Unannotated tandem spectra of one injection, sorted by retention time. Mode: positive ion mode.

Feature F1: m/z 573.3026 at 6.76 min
m_z <- c(98.9835, 155.0107, 173.0213, 239.2346, 313.2738, 314.2777, 315.2819, 317.0590, 335.0748)
RelativeIntensity <- c(0.049, 0.118, 0.037, 0.045, 1.000, 0.265, 0.039, 0.031, 0.034)

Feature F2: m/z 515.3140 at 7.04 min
m_z <- c(104.1077, 146.9815, 184.0731, 313.2732, 314.2796, 459.2483, 460.2509, 467.2028, 478.3293)
RelativeIntensity <- c(0.328, 0.109, 0.060, 0.194, 0.034, 1.000, 0.164, 0.032, 0.078)

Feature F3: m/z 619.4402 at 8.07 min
m_z <- c(289.9444, 331.9526, 351.9591, 393.9687, 395.9695, 413.9760, 415.9713, 455.9900, 475.9915, 477.9894, 540.0061, 541.0073, 558.0186, 619.4392)
RelativeIntensity <- c(0.043, 0.039, 0.070, 0.120, 0.039, 0.092, 0.132, 0.125, 0.178, 0.301, 0.844, 0.058, 0.308, 1.000)

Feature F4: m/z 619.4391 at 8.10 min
m_z <- c(331.9539, 351.9616, 373.9634, 393.9719, 413.9778, 415.9744, 455.9897, 475.9921, 477.9895, 478.9899, 540.0069, 541.0049, 558.0176, 619.4390)
RelativeIntensity <- c(0.040, 0.077, 0.046, 0.133, 0.102, 0.110, 0.143, 0.176, 0.320, 0.040, 0.826, 0.073, 0.275, 1.000)

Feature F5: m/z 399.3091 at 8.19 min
m_z <- c(175.0178, 231.0807, 399.3074)
RelativeIntensity <- c(0.136, 0.088, 1.000)

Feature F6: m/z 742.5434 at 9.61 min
m_z <- c(164.0077, 184.0735, 263.2344, 265.2522, 306.2779, 307.2834, 308.2938, 310.3074, 337.2747, 599.5054, 601.5184, 602.5239, 603.5314, 605.5562)
RelativeIntensity <- c(0.056, 0.412, 0.077, 0.067, 0.202, 0.045, 0.057, 0.053, 0.081, 0.048, 1.000, 0.429, 0.142, 0.096)

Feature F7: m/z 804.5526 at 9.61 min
m_z <- c(86.0959, 146.9818, 184.0733, 465.2331, 599.5074, 600.5051, 603.5347, 621.4880, 622.4863, 625.5174, 660.6012, 745.4763, 746.4828, 804.5491)
RelativeIntensity <- c(0.108, 0.783, 1.000, 0.102, 0.382, 0.123, 0.101, 0.658, 0.312, 0.124, 0.241, 0.581, 0.259, 0.905)

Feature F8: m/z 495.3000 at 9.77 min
m_z <- c(270.3091, 492.5527, 495.2985)
RelativeIntensity <- c(0.012, 0.014, 1.000)

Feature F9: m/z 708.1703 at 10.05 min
m_z <- c(184.0723, 277.2186, 300.0599, 301.0638, 559.6516, 708.1677)
RelativeIntensity <- c(0.111, 0.072, 0.086, 0.098, 0.069, 1.000)

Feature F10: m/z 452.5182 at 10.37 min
m_z <- c(187.0354, 452.5195)
RelativeIntensity <- c(0.169, 1.000)

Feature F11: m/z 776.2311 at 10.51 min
m_z <- c(184.0747, 223.0626, 281.0503, 285.0120, 299.0620, 300.0613, 355.0692, 356.0717, 357.0654, 359.0300, 371.1003, 372.1028, 429.0876, 445.1210)
RelativeIntensity <- c(0.293, 0.327, 0.144, 0.240, 0.548, 0.191, 1.000, 0.291, 0.227, 0.409, 0.285, 0.152, 0.199, 0.147)

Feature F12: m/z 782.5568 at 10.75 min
m_z <- c(184.0737, 185.0756, 782.5533)
RelativeIntensity <- c(1.000, 0.044, 0.037)

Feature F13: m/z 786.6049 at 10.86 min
m_z <- c(184.0734, 185.0751, 619.5307, 783.5397, 783.8740, 784.2056, 784.5385, 784.8756, 786.6017)
RelativeIntensity <- c(1.000, 0.058, 0.031, 0.147, 0.197, 0.141, 0.089, 0.037, 0.114)

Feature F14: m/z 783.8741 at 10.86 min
m_z <- c(184.0735, 185.0771, 782.0361, 782.2898, 783.8726)
RelativeIntensity <- c(1.000, 0.045, 0.049, 0.077, 0.183)

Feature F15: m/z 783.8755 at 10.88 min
m_z <- c(184.0732, 185.0756, 782.0368, 782.2849, 783.8719)
RelativeIntensity <- c(1.000, 0.048, 0.068, 0.076, 0.179)

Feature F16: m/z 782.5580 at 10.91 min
m_z <- c(184.0735, 185.0771)
RelativeIntensity <- c(1.000, 0.042)

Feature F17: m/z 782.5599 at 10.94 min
m_z <- c(184.0734, 438.2857, 467.8123, 583.3912)
RelativeIntensity <- c(1.000, 0.033, 0.033, 0.034)

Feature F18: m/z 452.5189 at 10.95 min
m_z <- c(187.0370, 452.5186)
RelativeIntensity <- c(0.123, 1.000)

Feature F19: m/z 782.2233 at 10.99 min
m_z <- c(184.0737, 409.2662, 438.2853, 467.3087, 525.3527, 525.8466, 554.3740, 670.4565, 778.5532)
RelativeIntensity <- c(1.000, 0.036, 0.049, 0.042, 0.038, 0.032, 0.035, 0.035, 0.035)

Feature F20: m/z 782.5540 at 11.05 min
m_z <- c(175.1352, 184.0740, 185.0771, 409.2633, 438.2884, 438.7891, 467.3103, 496.3305, 525.3486, 554.3743, 612.4183, 641.4407, 641.9395)
RelativeIntensity <- c(0.036, 1.000, 0.077, 0.044, 0.052, 0.032, 0.053, 0.058, 0.069, 0.043, 0.031, 0.035, 0.035)

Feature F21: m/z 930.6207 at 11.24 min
m_z <- c(591.3724, 599.5078, 649.4054, 707.4619, 881.5646, 928.6448, 930.6159)
RelativeIntensity <- c(0.033, 0.026, 0.043, 0.028, 0.026, 0.029, 1.000)

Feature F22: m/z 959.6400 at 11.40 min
m_z <- c(87.0453, 157.1218, 417.2444, 475.2879, 533.3256, 591.3752, 603.5217, 649.4161, 765.4971, 901.7130, 902.7303, 956.7968, 957.1583, 959.6385)
RelativeIntensity <- c(0.041, 0.041, 0.044, 0.060, 0.049, 0.040, 0.037, 0.065, 0.056, 0.062, 0.044, 0.034, 0.034, 1.000)

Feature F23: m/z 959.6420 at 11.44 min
m_z <- c(287.1796, 417.2469, 591.3728, 649.4065, 707.4568, 765.4928, 823.5424, 881.5881, 957.1774, 957.6482, 959.6367)
RelativeIntensity <- c(0.030, 0.029, 0.057, 0.032, 0.036, 0.030, 0.033, 0.027, 0.028, 0.029, 1.000)

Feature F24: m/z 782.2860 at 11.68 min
m_z <- c(117.0904, 184.0741, 447.3076, 493.3307, 525.3505, 583.3959, 599.5040, 612.9186, 670.4562, 670.9551, 699.4850, 699.9734, 724.4976, 782.2859)
RelativeIntensity <- c(0.075, 0.608, 0.069, 0.069, 0.074, 0.102, 0.067, 0.081, 0.066, 0.103, 0.083, 0.067, 0.077, 1.000)

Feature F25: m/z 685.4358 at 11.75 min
m_z <- c(685.4361)
RelativeIntensity <- c(1.000)

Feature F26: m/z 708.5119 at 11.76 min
m_z <- c(439.2027, 495.2669, 496.2700, 497.2717, 551.3290, 552.3325, 553.3351, 607.3917, 608.3959, 609.3958, 663.4540, 664.4562, 665.4672)
RelativeIntensity <- c(0.118, 0.778, 0.254, 0.032, 1.000, 0.375, 0.061, 0.990, 0.449, 0.077, 0.908, 0.410, 0.097)

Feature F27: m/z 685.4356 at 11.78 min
m_z <- c(685.4357)
RelativeIntensity <- c(1.000)

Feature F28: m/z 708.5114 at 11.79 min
m_z <- c(439.2023, 440.2070, 495.2655, 496.2688, 497.2751, 551.3287, 552.3321, 553.3384, 607.3907, 608.3947, 609.3961, 663.4536, 664.4568, 665.4613)
RelativeIntensity <- c(0.107, 0.033, 0.683, 0.239, 0.036, 1.000, 0.331, 0.060, 0.951, 0.447, 0.087, 0.810, 0.376, 0.082)

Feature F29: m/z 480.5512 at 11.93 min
m_z <- c(123.0764, 480.5487)
RelativeIntensity <- c(0.036, 1.000)

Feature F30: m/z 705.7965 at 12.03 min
m_z <- c(394.2412, 417.2479, 481.3000, 495.2664, 509.3285, 510.3330, 551.3248, 607.3970, 641.5114, 642.5325, 663.4551, 690.4666, 703.4792, 705.7966)
RelativeIntensity <- c(0.065, 0.039, 0.045, 0.056, 0.038, 0.055, 0.107, 0.071, 0.272, 0.070, 0.073, 0.052, 0.061, 1.000)

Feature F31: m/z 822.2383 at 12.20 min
m_z <- c(175.1327, 409.2685, 467.3101, 467.8103, 525.3443, 525.8524, 818.5588, 818.8126, 819.0629, 819.3092, 819.3787, 819.5547, 819.8278, 822.2322)
RelativeIntensity <- c(0.049, 0.069, 0.049, 0.054, 0.053, 0.085, 0.151, 0.247, 0.257, 0.285, 0.049, 0.119, 0.067, 1.000)

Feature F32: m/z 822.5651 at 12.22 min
m_z <- c(186.1264, 409.2680, 438.2953, 467.3045, 496.3287, 782.2955, 818.5629, 818.8124, 819.0646, 819.3172, 819.5637, 819.8103, 820.5693, 822.5669)
RelativeIntensity <- c(0.033, 0.032, 0.035, 0.039, 0.049, 0.036, 0.051, 0.151, 0.156, 0.132, 0.092, 0.037, 0.033, 1.000)

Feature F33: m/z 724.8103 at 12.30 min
m_z <- c(423.2582, 481.3022, 540.3656, 601.5164, 603.5369, 623.4938, 624.5031, 685.4347, 686.4434, 709.4736, 709.8102, 710.1467, 722.4678, 724.8090)
RelativeIntensity <- c(0.105, 0.071, 0.058, 0.058, 0.058, 0.067, 0.072, 0.521, 0.186, 0.069, 0.108, 0.074, 0.071, 1.000)

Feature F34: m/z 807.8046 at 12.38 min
m_z <- c(117.0905, 146.9797, 391.9203, 496.3299, 518.3329, 603.5304, 605.4125, 625.5161, 663.4501, 728.5004, 749.5189, 750.5053, 804.0707, 807.8061)
RelativeIntensity <- c(0.066, 0.189, 0.054, 0.076, 0.054, 0.070, 0.070, 0.082, 0.052, 0.053, 0.052, 0.065, 0.081, 1.000)

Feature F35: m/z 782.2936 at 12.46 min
m_z <- c(184.0723, 467.3127, 496.3323, 512.6713, 554.3772, 612.9224, 670.9637, 729.0073, 782.2910)
RelativeIntensity <- c(0.323, 0.066, 0.065, 0.070, 0.078, 0.068, 0.058, 0.063, 1.000)

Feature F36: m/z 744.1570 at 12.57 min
m_z <- c(743.4910, 744.1625, 744.4918)
RelativeIntensity <- c(0.062, 0.627, 1.000)

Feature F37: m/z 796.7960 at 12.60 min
m_z <- c(415.9399, 454.9628, 474.6525, 493.6620, 525.8583, 583.3897, 612.4182, 641.4380, 699.9707, 728.4977, 782.7931, 793.4977, 794.5127, 796.8002)
RelativeIntensity <- c(0.089, 0.055, 0.057, 0.108, 0.073, 0.053, 0.069, 0.081, 0.053, 0.051, 0.089, 0.095, 0.078, 1.000)

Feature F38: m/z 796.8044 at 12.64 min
m_z <- c(186.1283, 215.1469, 380.2426, 454.9688, 467.3072, 473.9922, 493.6615, 512.6780, 641.4299, 699.4709, 782.2886, 793.5173, 794.2842, 796.7966)
RelativeIntensity <- c(0.074, 0.065, 0.078, 0.076, 0.085, 0.072, 0.066, 0.087, 0.081, 0.079, 0.066, 0.160, 0.067, 1.000)

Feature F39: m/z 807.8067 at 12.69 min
m_z <- c(146.9821, 460.3031, 467.3112, 508.3416, 518.3488, 554.8793, 625.5187, 721.4854, 750.5173, 805.5388, 807.8039)
RelativeIntensity <- c(0.173, 0.053, 0.069, 0.053, 0.067, 0.053, 0.060, 0.056, 0.069, 0.060, 1.000)

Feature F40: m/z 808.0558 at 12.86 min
m_z <- c(146.9837, 409.2696, 449.9648, 469.3109, 566.3779, 605.4136, 623.7589, 625.5088, 641.4373, 749.5040, 750.5172, 796.8032, 808.0569)
RelativeIntensity <- c(0.063, 0.079, 0.057, 0.077, 0.054, 0.072, 0.066, 0.056, 0.072, 0.084, 0.079, 0.083, 1.000)

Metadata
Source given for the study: food metagenome
Instrument: maXis
Sample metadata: method: C18 reverse phase UHPLC, ESI positive, Bruker maXis impact HD; material: Grain_mixtures_zoo_foods_corn_base; extract: ethanol-water (19:1); setting: solid material, frozen; food category: food_source_complex
Title: GFOP - Food - Beverage - Data set 1
Tags: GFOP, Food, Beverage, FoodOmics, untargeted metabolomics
